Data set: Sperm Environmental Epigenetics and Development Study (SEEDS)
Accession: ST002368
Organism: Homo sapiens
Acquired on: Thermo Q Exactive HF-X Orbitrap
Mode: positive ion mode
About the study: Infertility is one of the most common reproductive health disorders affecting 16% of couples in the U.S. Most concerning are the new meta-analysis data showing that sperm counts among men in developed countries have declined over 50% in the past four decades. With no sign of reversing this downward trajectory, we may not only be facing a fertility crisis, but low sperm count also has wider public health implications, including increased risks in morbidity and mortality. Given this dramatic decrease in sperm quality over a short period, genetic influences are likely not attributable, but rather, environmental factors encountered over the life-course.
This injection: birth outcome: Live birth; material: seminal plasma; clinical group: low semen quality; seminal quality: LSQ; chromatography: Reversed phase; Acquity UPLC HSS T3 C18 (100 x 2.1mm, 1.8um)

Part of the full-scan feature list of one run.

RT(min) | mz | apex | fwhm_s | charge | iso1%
0.93 | 163.0424 | 2.1e6 | 5 | - | -
0.93 | 172.1332 | 1.9e6 | 5 | - | -
0.93 | 72.0772 | 1.9e6 | 5 | - | -
0.93 | 218.0110 | 1.6e6 | 5 | - | -
0.93 | 123.0917 | 1.4e6 | 11 | - | -
0.93 | 298.1496 | 1.3e6 | 5 | - | -
0.95 | 140.0683 | 2.3e7 | 6 | 1 | 5
0.95 | 125.0710 | 1.4e7 | 4 | - | -
0.95 | 324.6508 | 1.0e7 | 7 | 2 | 24
0.95 | 459.2198 | 5.1e6 | 5 | - | -
0.95 | 324.1543 | 3.3e6 | 5 | - | -
0.95 | 162.0761 | 3.2e6 | 6 | - | -
0.95 | 72.0835 | 2.8e6 | 5 | - | -
0.95 | 70.0652 | 2.5e6 | 8 | - | -
0.95 | 230.1047 | 1.4e6 | 6 | - | -
0.95 | 225.0845 | 1.3e6 | 5 | - | -
0.95 | 217.1547 | 1.2e6 | 6 | - | -
0.97 | 407.6516 | 6.6e6 | 7 | - | -
0.97 | 143.0818 | 2.1e6 | 9 | - | -
0.97 | 202.0388 | 1.2e6 | 5 | - | -
0.99 | 85.0285 | 2.4e7 | 7 | - | -
0.99 | 125.0711 | 2.2e7 | 3 | - | -
0.99 | 231.1108 | 6.7e6 | 6 | - | -
0.99 | 205.1207 | 2.8e6 | 5 | - | -
0.99 | 87.0555 | 1.1e6 | 5 | - | -
0.99 | 184.1081 | 9.9e5 | 5 | - | -
1.01 | 362.1721 | 2.5e7 | 6 | - | -
1.01 | 150.9690 | 1.2e7 | 5 | - | -
1.01 | 144.1020 | 1.2e7 | 6 | - | -
1.01 | 132.9584 | 1.1e7 | 5 | - | -
1.01 | 102.9704 | 1.0e7 | 5 | - | -
1.01 | 163.9767 | 8.9e6 | 5 | - | -
1.01 | 394.8586 | 7.5e6 | 5 | 3 | 38
1.01 | 244.0928 | 7.0e6 | 7 | - | -
1.01 | 120.9810 | 6.7e6 | 5 | - | -
1.01 | 136.9533 | 6.4e6 | 6 | - | -
1.01 | 84.9598 | 6.4e6 | 6 | - | -
1.01 | 149.9612 | 4.9e6 | 5 | - | -
1.01 | 118.9427 | 4.9e6 | 6 | - | -
1.01 | 164.9846 | 4.7e6 | 5 | - | -
1.01 | 134.9966 | 3.5e6 | 6 | - | -
1.01 | 178.0864 | 3.4e6 | 7 | - | -
1.01 | 159.0134 | 3.0e6 | 7 | - | -
1.01 | 140.0707 | 2.7e6 | 8 | - | -
1.01 | 382.1646 | 2.2e6 | 5 | - | -
1.01 | 173.0289 | 1.9e6 | 7 | - | -
1.01 | 144.9976 | 1.5e6 | 9 | - | -
1.01 | 126.0915 | 1.2e6 | 8 | - | -
1.03 | 400.8462 | 1.2e7 | 3 | 3 | 47
1.03 | 118.1227 | 1.2e7 | 10 | - | -
1.03 | 91.0391 | 8.5e6 | 18 | - | -
1.03 | 333.1808 | 6.3e6 | 3 | - | -
1.03 | 116.9861 | 4.8e6 | 6 | - | -
1.03 | 115.0503 | 3.7e6 | 5 | - | -
1.03 | 169.0109 | 3.3e6 | 7 | - | -
1.03 | 104.9635 | 3.3e6 | 8 | - | -
1.03 | 155.0450 | 2.3e6 | 6 | - | -
1.03 | 74.0965 | 2.0e6 | 10 | - | -
1.03 | 456.1714 | 2.0e6 | 5 | - | -
1.03 | 191.9721 | 1.6e6 | 7 | - | -
1.03 | 192.1231 | 1.4e6 | 4 | - | -
1.03 | 166.0864 | 1.4e6 | 6 | - | -
1.03 | 177.9562 | 1.1e6 | 20 | - | -
1.05 | 134.1177 | 1.3e7 | 6 | - | -
1.05 | 386.2034 | 1.3e7 | 4 | - | -
1.05 | 158.1177 | 1.0e7 | 6 | - | -
1.05 | 102.1152 | 9.7e6 | 10 | - | -
1.05 | 186.0762 | 6.6e6 | 6 | - | -
1.05 | 203.0527 | 5.2e6 | 7 | - | -
1.05 | 311.1454 | 5.1e6 | 3 | - | -
1.05 | 408.1438 | 3.6e6 | 6 | 2 | 40
1.05 | 85.0887 | 3.3e6 | 11 | - | -
1.05 | 93.6020 | 3.2e6 | 10 | - | -
1.05 | 219.1340 | 3.1e6 | 3 | - | -
1.05 | 129.1103 | 2.9e6 | 5 | - | -
1.05 | 492.1940 | 2.8e6 | 6 | - | -
1.05 | 506.1734 | 2.6e6 | 6 | - | -
1.05 | 146.1653 | 2.3e6 | 11 | - | -
1.05 | 185.0422 | 2.0e6 | 8 | - | -
1.05 | 277.1395 | 1.7e6 | 4 | - | -
1.05 | 122.9740 | 1.4e6 | 7 | - | -
1.05 | 174.1126 | 9.2e5 | 15 | - | -
1.06 | 174.9915 | 1.9e7 | 5 | - | -
1.06 | 204.0868 | 1.5e7 | 6 | 1 | 9
1.06 | 113.0210 | 1.4e7 | 5 | - | -
1.06 | 368.1670 | 1.3e7 | 4 | 2 | 28
1.06 | 98.9842 | 1.3e7 | 6 | - | -
1.06 | 265.0230 | 4.9e6 | 4 | - | -
1.06 | 400.1327 | 4.7e6 | 4 | - | -
1.06 | 222.0973 | 4.6e6 | 4 | - | -
1.06 | 227.1026 | 4.1e6 | 10 | - | -
1.06 | 126.0551 | 3.7e6 | 31 | - | -
1.06 | 368.1557 | 3.4e6 | 4 | - | -
1.06 | 176.0555 | 3.4e6 | 5 | - | -
1.06 | 119.0179 | 3.3e6 | 4 | - | -
1.06 | 286.6555 | 3.1e6 | 3 | - | -
1.06 | 90.9478 | 2.8e6 | 9 | - | -
1.06 | 133.0497 | 2.1e6 | 10 | - | -
1.06 | 259.0924 | 1.9e6 | 8 | - | -
1.06 | 205.9874 | 1.8e6 | 4 | - | -
1.06 | 176.9846 | 1.3e6 | 4 | - | -
1.06 | 108.9584 | 9.6e5 | 7 | - | -
1.06 | 199.0714 | 9.5e5 | 5 | - | -
1.06 | 125.9612 | 9.3e5 | 4 | - | -
1.08 | 526.2696 | 2.5e7 | 3 | - | -
1.08 | 145.1337 | 1.3e7 | 4 | - | -
1.08 | 244.1292 | 9.3e6 | 8 | 1 | 12
1.08 | 526.9380 | 7.9e6 | 3 | - | -
1.08 | 226.1186 | 4.6e6 | 10 | - | -
1.10 | 161.0102 | 1.1e7 | 7 | - | -
1.10 | 110.0714 | 6.9e6 | 4 | - | -
1.10 | 142.0864 | 6.7e6 | 4 | - | -
1.10 | 335.9773 | 6.6e6 | 3 | - | -
1.10 | 151.0581 | 6.0e6 | 4 | - | -
1.10 | 281.6270 | 5.0e6 | 4 | - | -
1.10 | 188.1030 | 4.5e6 | 5 | - | -
1.10 | 430.1932 | 4.3e6 | 6 | - | -
1.10 | 262.1397 | 3.2e6 | 4 | - | -
1.10 | 220.1179 | 2.5e6 | 4 | - | -
1.10 | 237.0793 | 1.2e6 | 13 | - | -
1.10 | 167.0565 | 1.1e6 | 5 | - | -
1.10 | 215.1390 | 9.4e5 | 7 | - | -
1.12 | 406.1456 | 2.7e7 | 7 | 1 | 17
1.12 | 325.1428 | 1.7e7 | 4 | - | -
1.12 | 354.6615 | 1.5e7 | 7 | 2 | 23
1.12 | 247.1400 | 1.4e7 | 3 | - | -
1.12 | 447.7160 | 9.7e6 | 4 | 2 | 55
1.12 | 447.9667 | 9.3e6 | 4 | - | -
1.12 | 131.0340 | 9.3e6 | 4 | - | -
1.12 | 231.0976 | 9.1e6 | 8 | 1 | 8
1.12 | 358.3740 | 8.3e6 | 4 | - | -
1.12 | 358.5747 | 6.5e6 | 4 | - | -
1.12 | 215.0089 | 6.4e6 | 5 | - | -
1.12 | 358.7750 | 3.1e6 | 4 | - | -
1.12 | 136.0759 | 1.7e6 | 8 | - | -
1.12 | 170.0813 | 1.1e6 | 5 | - | -
1.13 | 189.0394 | 1.9e7 | 5 | 1 | 7
1.13 | 125.0235 | 1.6e7 | 5 | - | -
1.13 | 112.0111 | 1.5e7 | 5 | 1 | 12
1.13 | 400.8462 | 1.5e7 | 3 | - | -
1.13 | 393.9829 | 1.4e7 | 11 | 1 | 12
1.13 | 101.0234 | 1.1e7 | 5 | - | -
1.13 | 253.0665 | 1.1e7 | 10 | 1 | 8
1.13 | 300.8863 | 1.1e7 | 3 | - | -
1.13 | 207.0500 | 9.9e6 | 5 | - | -
1.13 | 119.0340 | 9.8e6 | 5 | - | -
1.13 | 296.6503 | 9.4e6 | 4 | - | -
1.13 | 105.0183 | 9.4e6 | 5 | - | -
1.13 | 161.0446 | 7.8e6 | 10 | - | -
1.13 | 352.0630 | 7.0e6 | 7 | - | -
1.13 | 115.0027 | 6.9e6 | 5 | - | -
1.13 | 291.0110 | 6.3e6 | 10 | - | -
1.13 | 310.1131 | 4.3e6 | 9 | - | -
1.13 | 404.0348 | 4.1e6 | 5 | - | -
1.13 | 385.0612 | 3.8e6 | 7 | - | -
1.13 | 153.0183 | 3.5e6 | 4 | - | -
1.13 | 195.0386 | 3.5e6 | 4 | - | -
1.13 | 268.0662 | 3.2e6 | 9 | - | -
1.13 | 75.0441 | 3.1e6 | 10 | - | -
1.13 | 266.0869 | 2.2e6 | 9 | - | -
1.13 | 435.9773 | 2.2e6 | 10 | - | -
1.13 | 282.0819 | 1.8e6 | 9 | - | -
1.13 | 190.0709 | 1.4e6 | 10 | - | -
1.13 | 427.0175 | 1.4e6 | 8 | - | -
1.13 | 198.1288 | 1.3e6 | 10 | - | -
1.13 | 347.9773 | 1.0e6 | 9 | - | -
1.16 | 304.1138 | 5.6e6 | 8 | - | -
1.16 | 352.6640 | 4.8e6 | 3 | - | -
1.16 | 398.1775 | 4.6e6 | 4 | - | -
1.16 | 199.0826 | 4.4e6 | 7 | - | -
1.16 | 181.0721 | 3.2e6 | 7 | - | -
1.16 | 218.0236 | 1.2e6 | 9 | - | -
1.18 | 124.0395 | 2.7e7 | 5 | - | -
1.18 | 170.0327 | 1.9e7 | 3 | - | -
1.18 | 247.1288 | 1.3e7 | 5 | - | -
1.18 | 270.1265 | 9.7e6 | 6 | 2 | 21
1.18 | 423.0082 | 7.5e6 | 11 | 1 | 18
1.18 | 215.0098 | 7.3e6 | 8 | - | -
1.18 | 148.0428 | 5.9e6 | 5 | 1 | 10
1.18 | 360.6637 | 4.2e6 | 5 | 2 | 27
1.18 | 189.1234 | 3.6e6 | 5 | - | -
1.18 | 280.1390 | 3.6e6 | 7 | - | -
1.18 | 111.0554 | 2.0e6 | 54 | - | -
1.18 | 250.1284 | 1.6e6 | 5 | - | -
1.18 | 215.0042 | 1.5e6 | 9 | - | -
1.18 | 214.9584 | 1.1e6 | 7 | - | -
1.19 | 223.0637 | 2.2e7 | 33 | 1 | 7
1.19 | 185.0307 | 1.1e7 | 5 | - | -
1.19 | 472.6955 | 9.4e6 | 5 | - | -
1.19 | 106.0500 | 8.2e6 | 28 | - | -
1.19 | 377.0574 | 6.7e6 | 5 | - | -
1.19 | 368.1669 | 5.1e6 | 3 | - | -
1.19 | 188.1049 | 3.5e6 | 11 | - | -
1.19 | 615.0356 | 3.1e6 | 11 | 1 | 22
1.19 | 244.0929 | 1.6e6 | 5 | - | -
1.19 | 436.9856 | 1.5e6 | 12 | - | -
1.21 | 438.9809 | 2.2e7 | 12 | 1 | 14
1.21 | 241.0818 | 1.8e7 | 7 | 1 | 11
1.21 | 230.9902 | 1.5e7 | 11 | 1 | 7
1.21 | 280.0903 | 1.2e7 | 7 | 1 | 13
